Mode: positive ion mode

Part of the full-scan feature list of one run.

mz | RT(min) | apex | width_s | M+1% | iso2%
158.966 | 5.16 | 1.1e2 | 33 | - | -
639.205 | 5.17 | 1.1e2 | 4 | - | -
128.956 | 5.17 | 6.0e1 | 13 | - | -
186.963 | 5.18 | 3.7e1 | 7 | - | -
112.016 | 5.18 | 2.1e1 | 14 | - | -
433.119 | 5.19 | 8.0e1 | 4 | - | -
504.189 | 5.19 | 4.4e1 | 3 | - | -
110.018 | 5.19 | 1.8e1 | 8 | - | -
503.202 | 5.20 | 1.2e2 | 3 | - | -
111.021 | 5.20 | 5.3e1 | 20 | - | -
433.261 | 5.20 | 2.3e1 | 4 | - | -
115.967 | 5.22 | 1.7e1 | 10 | - | -
105.035 | 5.23 | 6.8e1 | 2 | - | -
891.202 | 5.26 | 6.3e1 | 3 | - | -
114.973 | 5.26 | 1.4e1 | 7 | - | -
111.983 | 5.27 | 1.4e1 | 3 | - | -
1352.318 | 5.28 | 2.3e1 | 3 | - | -
522.253 | 5.29 | 1.1e2 | 5 | 29 | -
829.194 | 5.29 | 8.2e1 | 3 | - | -
1530.282 | 5.29 | 8.7e1 | 4 | - | -
757.196 | 5.29 | 8.0e1 | 5 | - | -
592.059 | 5.30 | 8.4e1 | 4 | - | -
956.290 | 5.31 | 5.8e1 | 3 | - | -
713.242 | 5.33 | 1.9e1 | 5 | - | -
1009.003 | 5.34 | 1.1e1 | 4 | - | -
266.070 | 5.34 | 2.2e1 | 3 | - | -
130.969 | 5.38 | 5.4e1 | 8 | - | -
1163.984 | 5.38 | 1.1e1 | 3 | - | -
100.506 | 5.39 | 1.3e1 | 7 | - | -
128.956 | 5.39 | 6.5e1 | 32 | - | -
479.126 | 5.39 | 2.1e1 | 4 | - | -
341.158 | 5.39 | 1.6e1 | 4 | - | -
110.019 | 5.39 | 1.4e1 | 5 | - | -
520.246 | 5.40 | 1.0e2 | 5 | - | -
259.107 | 5.41 | 6.1e0 | 5 | - | -
154.994 | 5.42 | 1.6e1 | 4 | - | -
172.003 | 5.42 | 1.5e1 | 4 | - | -
731.235 | 5.44 | 1.3e1 | 5 | - | -
111.526 | 5.44 | 7.1e0 | 4 | - | -
186.961 | 5.45 | 3.1e1 | 6 | - | -
662.219 | 5.45 | 1.0e1 | 6 | - | -
1080.685 | 5.45 | 7.2e0 | 4 | - | -
112.016 | 5.47 | 2.6e1 | 6 | - | -
130.972 | 5.48 | 6.7e1 | 8 | - | -
625.194 | 5.50 | 2.9e1 | 3 | - | -
331.089 | 5.50 | 1.2e2 | 4 | - | -
141.965 | 5.50 | 5.1e1 | 21 | - | -
169.983 | 5.50 | 2.0e1 | 3 | - | -
746.197 | 5.51 | 5.2e1 | 4 | - | -
964.288 | 5.51 | 3.9e1 | 4 | - | -
771.228 | 5.52 | 8.7e1 | 4 | - | -
111.019 | 5.52 | 5.5e1 | 14 | - | -
760.212 | 5.53 | 9.2e1 | 3 | - | -
671.208 | 5.53 | 6.8e1 | 5 | - | -
649.278 | 5.53 | 3.3e1 | 5 | - | -
114.972 | 5.53 | 1.3e1 | 5 | - | -
715.202 | 5.55 | 3.8e1 | 5 | - | -
802.238 | 5.56 | 6.9e1 | 5 | - | -
139.021 | 5.57 | 8.5e0 | 4 | - | -
184.983 | 5.57 | 8.1e0 | 7 | - | -
112.960 | 5.60 | 1.9e1 | 3 | - | -
186.963 | 5.61 | 4.6e1 | 5 | - | -
431.168 | 5.61 | 3.2e1 | 3 | - | -
822.333 | 5.61 | 2.0e1 | 5 | - | -
159.964 | 5.62 | 1.4e1 | 6 | - | -
804.248 | 5.67 | 4.9e1 | 5 | - | -
347.079 | 5.68 | 1.2e1 | 4 | - | -
493.137 | 5.69 | 6.8e1 | 5 | - | -
695.189 | 5.69 | 1.7e1 | 5 | - | -
405.122 | 5.70 | 4.2e1 | 4 | - | -
494.135 | 5.72 | 2.3e1 | 3 | - | -
711.197 | 5.72 | 5.6e1 | 3 | - | -
115.964 | 5.72 | 1.6e1 | 8 | - | -
172.000 | 5.72 | 1.5e1 | 3 | - | -
516.291 | 5.72 | 8.1e0 | 4 | - | -
655.178 | 5.75 | 3.4e1 | 3 | - | -
111.984 | 5.78 | 2.9e1 | 10 | - | -
980.489 | 5.78 | 1.3e1 | 4 | - | -
1125.307 | 5.79 | 2.8e1 | 5 | - | -
110.017 | 5.79 | 1.6e1 | 5 | - | -
831.181 | 5.82 | 4.3e1 | 2 | - | -
111.021 | 5.83 | 6.2e1 | 21 | - | -
1319.410 | 5.84 | 1.4e1 | 7 | - | -
1509.305 | 5.84 | 1.3e1 | 3 | - | -
1478.895 | 5.87 | 2.7e1 | 4 | - | -
982.919 | 5.88 | 8.3e1 | 5 | - | -
1048.190 | 5.88 | 7.3e1 | 4 | - | -
237.961 | 5.90 | 6.6e1 | 4 | - | -
1028.447 | 5.90 | 2.9e1 | 5 | - | -
401.135 | 5.91 | 8.4e1 | 4 | - | -
831.256 | 5.91 | 6.3e1 | 6 | - | -
1292.602 | 5.91 | 2.3e1 | 4 | - | -
1048.336 | 5.92 | 1.0e2 | 4 | - | -
689.228 | 5.93 | 4.9e1 | 4 | - | -
141.962 | 5.94 | 6.5e1 | 21 | - | -
829.311 | 5.94 | 4.4e1 | 4 | - | -
1031.218 | 5.94 | 1.8e1 | 3 | - | -
1713.008 | 5.95 | 1.9e1 | 4 | - | -
186.959 | 5.97 | 4.2e1 | 5 | - | -
100.508 | 5.97 | 1.4e1 | 5 | - | -
1311.613 | 6.01 | 2.1e1 | 5 | - | -
111.989 | 6.02 | 2.6e1 | 7 | - | -
985.398 | 6.03 | 1.2e1 | 5 | - | -
169.984 | 6.04 | 2.0e1 | 2 | - | -
930.278 | 6.07 | 1.1e1 | 3 | - | -
719.195 | 6.07 | 1.1e1 | 6 | - | -
827.290 | 6.08 | 8.8e1 | 4 | - | -
1286.081 | 6.09 | 1.9e1 | 4 | - | -
110.018 | 6.11 | 2.2e1 | 6 | - | -
171.995 | 6.11 | 1.2e1 | 4 | - | -
130.972 | 6.11 | 7.5e1 | 7 | - | -
111.020 | 6.11 | 6.8e1 | 15 | - | -
128.953 | 6.11 | 6.5e1 | 6 | - | -
527.163 | 6.11 | 3.0e1 | 4 | - | -
831.299 | 6.12 | 1.2e1 | 2 | - | -
1464.169 | 6.14 | 5.1e1 | 5 | - | -
154.996 | 6.14 | 2.2e1 | 5 | - | -
715.194 | 6.15 | 5.2e1 | 5 | - | -
114.972 | 6.15 | 1.3e1 | 5 | - | -
169.983 | 6.16 | 2.0e1 | 4 | - | -
393.119 | 6.16 | 1.0e1 | 2 | - | -
112.021 | 6.18 | 3.3e1 | 8 | - | -
100.512 | 6.18 | 1.9e1 | 13 | - | -
143.963 | 6.19 | 1.6e1 | 4 | - | -
797.247 | 6.20 | 2.2e1 | 8 | - | -
659.214 | 6.21 | 4.5e1 | 4 | - | -
824.344 | 6.22 | 2.2e1 | 6 | - | -
801.223 | 6.22 | 4.6e1 | 4 | - | -
796.291 | 6.23 | 3.5e1 | 5 | - | -
115.964 | 6.23 | 1.9e1 | 5 | - | -
1147.097 | 6.23 | 9.1e0 | 5 | - | -
111.521 | 6.24 | 1.1e1 | 4 | - | -
177.060 | 6.25 | 2.1e1 | 10 | - | -
316.168 | 6.26 | 6.3e1 | 6 | - | -
110.016 | 6.27 | 1.6e1 | 4 | - | -
689.223 | 6.28 | 1.2e2 | 3 | - | -
130.970 | 6.28 | 6.9e1 | 8 | - | -
100.508 | 6.29 | 1.4e1 | 8 | - | -
430.138 | 6.30 | 1.2e2 | 5 | - | -
179.145 | 6.30 | 9.2e1 | 5 | - | -
128.955 | 6.32 | 6.7e1 | 23 | - | -
186.963 | 6.32 | 4.8e1 | 7 | - | -
115.971 | 6.33 | 2.7e1 | 6 | - | -
848.266 | 6.33 | 2.4e1 | 2 | - | -
896.282 | 6.33 | 2.0e1 | 4 | - | -
699.176 | 6.33 | 1.5e1 | 4 | - | -
143.961 | 6.35 | 1.4e1 | 6 | - | -
141.959 | 6.37 | 4.2e1 | 4 | - | -
447.206 | 6.37 | 3.1e1 | 6 | - | -
743.246 | 6.38 | 4.2e1 | 4 | - | -
817.201 | 6.38 | 7.8e1 | 4 | - | -
1540.440 | 6.39 | 6.4e1 | 4 | - | -
1209.273 | 6.39 | 1.0e1 | 3 | - | -
177.061 | 6.40 | 6.3e1 | 4 | - | -
548.294 | 6.40 | 2.3e1 | 5 | - | -
112.026 | 6.40 | 2.1e1 | 4 | - | -
874.206 | 6.41 | 1.2e2 | 5 | - | -
833.176 | 6.41 | 6.6e1 | 5 | - | -
110.020 | 6.41 | 2.3e1 | 12 | - | -
731.232 | 6.42 | 1.3e1 | 5 | - | -
729.231 | 6.45 | 4.4e1 | 4 | - | -
419.101 | 6.47 | 7.3e1 | 6 | 42 | -
112.018 | 6.50 | 3.3e1 | 7 | - | -
111.984 | 6.52 | 3.6e1 | 10 | - | -
805.361 | 6.52 | 8.1e0 | 5 | - | -
141.963 | 6.53 | 5.6e1 | 5 | - | -
1429.187 | 6.55 | 1.2e1 | 4 | - | -
112.963 | 6.57 | 1.6e1 | 6 | - | -
110.018 | 6.58 | 2.3e1 | 3 | - | -
111.021 | 6.59 | 1.0e2 | 22 | - | -
513.301 | 6.61 | 1.9e1 | 3 | - | -
315.232 | 6.62 | 4.6e1 | 5 | - | -
1463.779 | 6.62 | 2.8e1 | 4 | - | -
149.955 | 6.62 | 9.1e0 | 3 | - | -
114.968 | 6.63 | 9.1e0 | 8 | - | -
112.015 | 6.64 | 3.8e1 | 10 | - | -
110.016 | 6.65 | 2.3e1 | 5 | - | -
112.967 | 6.65 | 2.2e1 | 10 | - | -
141.966 | 6.66 | 5.9e1 | 6 | - | -
115.964 | 6.66 | 2.7e1 | 7 | - | -
130.970 | 6.67 | 7.7e1 | 43 | - | -
110.022 | 6.69 | 2.6e1 | 7 | - | -
843.220 | 6.72 | 3.7e1 | 4 | - | -
1704.826 | 6.76 | 3.1e1 | 8 | - | -
803.219 | 6.76 | 1.8e1 | 6 | - | -
115.967 | 6.77 | 2.3e1 | 3 | - | -
182.985 | 6.78 | 1.4e1 | 4 | - | -
127.976 | 6.79 | 5.1e0 | 4 | - | -
112.020 | 6.80 | 3.6e1 | 8 | - | -
100.512 | 6.81 | 1.7e1 | 6 | - | -
790.218 | 6.82 | 9.1e0 | 3 | - | -
100.508 | 6.85 | 2.2e1 | 4 | - | -
112.957 | 6.87 | 1.6e1 | 8 | - | -
112.017 | 6.88 | 4.3e1 | 9 | - | -
139.990 | 6.90 | 2.2e1 | 4 | - | -
114.969 | 6.91 | 1.5e1 | 6 | - | -
1137.312 | 6.92 | 1.5e1 | 5 | - | -
111.981 | 6.93 | 2.7e1 | 3 | - | -
184.977 | 6.93 | 1.5e1 | 4 | - | -
182.997 | 6.93 | 1.4e1 | 5 | - | -
186.963 | 6.94 | 5.5e1 | 8 | - | -
169.984 | 6.95 | 2.8e1 | 5 | - | -
145.944 | 6.97 | 1.5e1 | 3 | - | -
211.142 | 6.99 | 1.3e1 | 5 | - | -
139.022 | 6.99 | 6.1e0 | 4 | - | -
110.018 | 7.01 | 2.2e1 | 5 | - | -
285.168 | 7.01 | 1.8e1 | 4 | - | -
100.505 | 7.01 | 1.8e1 | 6 | - | -
154.998 | 7.03 | 2.3e1 | 5 | - | -
115.960 | 7.04 | 2.6e1 | 5 | - | -
110.022 | 7.04 | 1.8e1 | 6 | - | -
329.088 | 7.04 | 1.6e1 | 4 | - | -
861.255 | 7.04 | 1.6e1 | 3 | - | -
113.016 | 7.06 | 8.1e0 | 3 | - | -
128.955 | 7.07 | 7.1e1 | 8 | - | -
645.324 | 7.07 | 1.6e1 | 4 | - | -
1704.427 | 7.07 | 1.1e1 | 4 | - | -
113.966 | 7.09 | 6.4e1 | 4 | - | -
111.985 | 7.09 | 3.1e1 | 5 | - | -
114.977 | 7.09 | 1.1e1 | 4 | - | -
133.110 | 7.13 | 3.8e1 | 5 | - | -
257.196 | 7.14 | 9.1e1 | 5 | - | -
1091.521 | 7.14 | 4.2e1 | 3 | - | -
487.343 | 7.14 | 4.2e1 | 4 | - | -
506.370 | 7.14 | 3.1e1 | 3 | - | -
386.163 | 7.14 | 2.7e1 | 3 | - | -
346.262 | 7.15 | 7.6e1 | 8 | - | -
311.230 | 7.15 | 6.6e1 | 6 | - | -
159.116 | 7.15 | 6.4e1 | 5 | - | -
133.104 | 7.15 | 4.7e1 | 3 | - | -
585.421 | 7.15 | 3.7e1 | 5 | - | -
295.213 | 7.15 | 2.1e1 | 5 | - | -
131.097 | 7.15 | 1.2e1 | 5 | - | -
365.139 | 7.15 | 7.1e1 | 3 | - | -
177.132 | 7.15 | 5.9e1 | 5 | - | -
387.156 | 7.15 | 5.4e1 | 4 | - | -
764.293 | 7.15 | 1.8e1 | 5 | - | -
135.123 | 7.17 | 2.7e1 | 5 | - | -
388.167 | 7.17 | 1.6e1 | 4 | - | -
115.970 | 7.18 | 2.0e1 | 5 | - | -
110.017 | 7.19 | 2.0e1 | 4 | - | -
143.957 | 7.21 | 1.4e1 | 5 | - | -
497.153 | 7.23 | 8.6e1 | 3 | - | -
112.965 | 7.24 | 1.8e1 | 7 | - | -
465.299 | 7.24 | 1.2e1 | 4 | - | -
114.970 | 7.24 | 1.1e1 | 5 | - | -
182.982 | 7.25 | 1.9e1 | 5 | - | -
112.015 | 7.26 | 3.7e1 | 7 | - | -
154.999 | 7.26 | 2.4e1 | 3 | - | -
131.981 | 7.26 | 5.1e0 | 4 | - | -
141.964 | 7.26 | 6.1e1 | 8 | - | -
528.171 | 7.27 | 1.0e2 | 6 | - | -
529.168 | 7.27 | 2.9e1 | 3 | - | -
110.023 | 7.28 | 3.3e1 | 6 | - | -
1138.815 | 7.29 | 7.1e0 | 3 | - | -
128.956 | 7.31 | 7.6e1 | 9 | - | -
159.958 | 7.31 | 9.4e0 | 5 | - | -
117.936 | 7.32 | 8.9e0 | 4 | - | -
100.507 | 7.33 | 2.2e1 | 11 | - | -
113.967 | 7.35 | 8.1e1 | 25 | - | -
115.969 | 7.35 | 2.7e1 | 7 | - | -
126.966 | 7.35 | 8.1e0 | 3 | - | -
186.959 | 7.36 | 5.9e1 | 3 | - | -
129.051 | 7.37 | 6.1e0 | 4 | - | -
241.894 | 7.37 | 1.7e1 | 3 | - | -
141.966 | 7.38 | 6.7e1 | 15 | - | -
156.980 | 7.38 | 1.7e1 | 6 | - | -
115.959 | 7.38 | 1.6e1 | 4 | - | -
172.984 | 7.38 | 6.1e0 | 3 | - | -
114.972 | 7.39 | 1.3e1 | 4 | - | -
1287.794 | 7.39 | 8.1e0 | 3 | - | -
112.019 | 7.41 | 4.2e1 | 11 | - | -
258.900 | 7.41 | 2.1e1 | 2 | - | -
157.039 | 7.41 | 5.1e0 | 6 | - | -
130.970 | 7.42 | 7.7e1 | 31 | - | -
396.228 | 7.42 | 5.4e1 | 5 | - | -
111.984 | 7.42 | 2.9e1 | 3 | - | -
156.985 | 7.42 | 1.6e1 | 4 | - | -
208.937 | 7.42 | 5.1e0 | 5 | - | -
128.955 | 7.43 | 7.5e1 | 13 | - | -
169.982 | 7.43 | 2.6e1 | 7 | - | -
313.272 | 7.45 | 1.9e1 | 6 | - | -
111.021 | 7.46 | 1.1e2 | 32 | - | -
113.022 | 7.46 | 9.6e0 | 4 | - | -
1463.886 | 7.48 | 3.5e1 | 5 | - | -
137.969 | 7.48 | 1.5e1 | 2 | - | -
172.003 | 7.48 | 1.8e1 | 5 | - | -
165.134 | 7.49 | 9.0e1 | 8 | - | -
186.963 | 7.49 | 6.5e1 | 7 | - | -
147.121 | 7.49 | 6.4e1 | 8 | - | -
285.067 | 7.49 | 2.9e1 | 4 | - | -
110.016 | 7.50 | 2.7e1 | 6 | - | -
112.015 | 7.51 | 4.2e1 | 4 | - | -
100.509 | 7.52 | 1.9e1 | 2 | - | -
166.137 | 7.52 | 1.7e1 | 6 | - | -
183.138 | 7.52 | 1.0e1 | 5 | - | -
112.515 | 7.52 | 9.1e0 | 9 | - | -
147.117 | 7.53 | 4.0e1 | 4 | - | -
139.991 | 7.53 | 1.7e1 | 7 | - | -
600.197 | 7.53 | 1.0e1 | 6 | - | -
159.123 | 7.56 | 8.3e1 | 8 | - | -
171.108 | 7.56 | 4.3e1 | 3 | - | -
851.568 | 7.57 | 2.2e1 | 4 | - | -
806.293 | 7.57 | 1.0e1 | 4 | - | -
213.154 | 7.58 | 1.1e2 | 6 | - | -
684.470 | 7.58 | 5.3e1 | 5 | - | -
489.364 | 7.58 | 3.7e1 | 5 | - | -
481.323 | 7.58 | 3.3e1 | 5 | - | -
325.095 | 7.58 | 1.7e1 | 4 | - | -
178.129 | 7.58 | 1.2e1 | 6 | - | -
362.289 | 7.59 | 5.7e1 | 6 | - | -
141.962 | 7.59 | 4.2e1 | 3 | - | -
325.119 | 7.59 | 2.0e1 | 5 | - | -
369.207 | 7.59 | 6.1e1 | 5 | - | -
389.165 | 7.59 | 4.4e1 | 3 | - | -
1097.573 | 7.59 | 4.3e1 | 5 | 100 | -
599.151 | 7.59 | 1.8e1 | 3 | - | -
113.966 | 7.60 | 5.4e1 | 4 | - | -
125.096 | 7.61 | 2.1e1 | 3 | - | -
111.989 | 7.61 | 2.0e1 | 7 | - | -
278.221 | 7.63 | 6.4e1 | 5 | - | -
112.020 | 7.63 | 4.3e1 | 3 | - | -
167.145 | 7.64 | 3.3e1 | 4 | - | -
1103.537 | 7.64 | 1.3e1 | 4 | - | -
363.305 | 7.64 | 1.1e1 | 3 | - | -
135.121 | 7.65 | 7.1e1 | 8 | - | -
105.070 | 7.65 | 2.7e1 | 7 | - | -
602.328 | 7.66 | 3.7e1 | 4 | - | -
865.383 | 7.66 | 3.0e1 | 3 | - | -
180.152 | 7.67 | 1.2e2 | 7 | - | -
485.246 | 7.67 | 1.1e2 | 2 | - | -
119.089 | 7.67 | 6.5e1 | 7 | - | -
752.342 | 7.67 | 2.6e1 | 6 | - | -
154.985 | 7.67 | 1.5e1 | 4 | - | -
141.966 | 7.68 | 4.3e1 | 5 | - | -
749.300 | 7.68 | 3.7e1 | 5 | - | -
237.149 | 7.69 | 1.0e2 | 3 | - | -
121.104 | 7.69 | 3.0e1 | 13 | - | -
111.523 | 7.69 | 9.1e0 | 3 | - | -
133.106 | 7.70 | 4.8e1 | 2 | - | -
487.233 | 7.70 | 3.5e1 | 3 | - | -
310.101 | 7.70 | 2.8e1 | 5 | - | -
452.224 | 7.70 | 3.7e1 | 5 | - | -
155.013 | 7.71 | 1.3e1 | 3 | - | -
112.525 | 7.71 | 6.1e0 | 5 | - | -
567.330 | 7.73 | 1.0e1 | 6 | - | -
115.965 | 7.74 | 1.4e1 | 6 | - | -
112.015 | 7.78 | 5.0e1 | 8 | - | -
110.018 | 7.78 | 3.5e1 | 6 | - | -
139.988 | 7.78 | 2.0e1 | 3 | - | -
115.971 | 7.78 | 1.8e1 | 4 | - | -
100.508 | 7.80 | 2.6e1 | 11 | - | -
142.974 | 7.80 | 1.2e1 | 4 | - | -
854.271 | 7.80 | 8.7e0 | 3 | - | -
113.964 | 7.81 | 7.3e1 | 6 | - | -
111.982 | 7.81 | 2.5e1 | 7 | - | -
309.109 | 7.81 | 5.1e0 | 4 | - | -
184.985 | 7.82 | 1.6e1 | 5 | - | -
141.004 | 7.83 | 8.6e0 | 5 | - | -
111.523 | 7.84 | 1.3e1 | 5 | - | -
199.989 | 7.84 | 1.0e1 | 4 | - | -
113.012 | 7.85 | 9.0e0 | 7 | - | -
113.967 | 7.86 | 8.1e1 | 19 | - | -
309.109 | 7.86 | 5.1e0 | 4 | - | -
112.973 | 7.86 | 1.7e1 | 3 | - | -
337.273 | 7.88 | 1.1e1 | 4 | - | -
186.961 | 7.89 | 5.9e1 | 7 | - | -
602.359 | 7.89 | 4.9e1 | 5 | - | -
102.090 | 7.89 | 1.1e1 | 3 | - | -
524.269 | 7.90 | 2.5e1 | 4 | - | -
738.186 | 7.90 | 1.2e1 | 5 | - | -
128.957 | 7.91 | 7.7e1 | 5 | - | -
853.182 | 7.91 | 1.5e1 | 3 | - | -
607.318 | 7.91 | 1.1e2 | 9 | - | -
301.258 | 7.91 | 1.0e2 | 11 | - | -
275.193 | 7.91 | 8.1e0 | 7 | - | -
158.010 | 7.92 | 1.3e1 | 5 | - | -
531.301 | 7.93 | 8.2e1 | 6 | 49 | -
637.213 | 7.93 | 1.9e1 | 5 | - | -
143.966 | 7.93 | 1.8e1 | 4 | - | -
117.962 | 7.93 | 1.1e1 | 7 | - | -
258.234 | 7.94 | 1.6e1 | 3 | - | -
141.966 | 7.95 | 7.1e1 | 11 | - | -
114.076 | 7.95 | 1.0e1 | 6 | - | -
145.949 | 7.97 | 1.3e1 | 5 | - | -
128.954 | 7.98 | 7.4e1 | 20 | - | -
143.961 | 7.99 | 1.4e1 | 5 | - | -
159.973 | 8.00 | 1.4e1 | 2 | - | -
130.970 | 8.01 | 8.1e1 | 13 | - | -
111.980 | 8.01 | 2.5e1 | 11 | - | -
636.214 | 8.01 | 1.8e1 | 6 | - | -
186.966 | 8.03 | 6.1e1 | 8 | - | -
114.071 | 8.03 | 6.8e0 | 6 | - | -
137.996 | 8.03 | 6.1e0 | 5 | - | -
145.938 | 8.05 | 1.8e1 | 5 | - | -
112.520 | 8.06 | 9.5e0 | 9 | - | -
139.023 | 8.06 | 7.4e0 | 4 | - | -
128.956 | 8.08 | 7.9e1 | 13 | - | -
100.505 | 8.08 | 1.8e1 | 3 | - | -
143.968 | 8.08 | 1.3e1 | 3 | - | -
